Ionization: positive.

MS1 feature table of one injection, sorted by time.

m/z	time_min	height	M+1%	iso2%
205.957	1.09	2.6e1	-	-
315.924	1.09	1.2e1	-	-
129.022	1.09	8.5e0	-	-
102.061	1.09	8.4e0	-	-
530.063	1.09	6.1e0	-	-
395.002	1.10	1.2e1	-	-
185.013	1.11	3.4e1	-	-
348.084	1.11	2.8e1	-	-
393.987	1.11	1.6e1	-	-
102.099	1.12	1.4e1	-	-
113.967	1.12	1.6e1	-	-
141.964	1.14	2.3e1	-	-
138.058	1.14	7.1e0	-	-
305.139	1.14	7.1e0	-	-
363.007	1.15	3.2e1	-	-
325.052	1.15	2.9e1	-	-
179.072	1.16	8.1e0	-	-
120.071	1.16	8.1e0	-	-
276.127	1.17	3.6e1	-	-
139.041	1.17	1.3e1	-	-
107.070	1.18	6.1e0	-	-
433.041	1.18	5.1e0	-	-
245.001	1.19	1.1e1	-	-
271.966	1.19	4.1e0	-	-
275.999	1.20	1.8e1	-	-
114.972	1.20	1.0e1	-	-
185.957	1.21	1.8e1	-	-
118.948	1.21	5.1e0	-	-
130.969	1.22	1.3e1	-	-
111.031	1.22	5.1e0	-	-
143.966	1.23	1.6e1	-	-
142.965	1.23	6.1e0	-	-
588.885	1.23	5.1e0	-	-
460.195	1.23	4.1e0	-	-
113.968	1.24	2.8e1	-	-
217.959	1.24	1.1e1	-	-
127.040	1.24	1.1e1	-	-
486.039	1.24	7.1e0	-	-
116.068	1.24	6.2e0	-	-
287.984	1.24	4.1e0	-	-
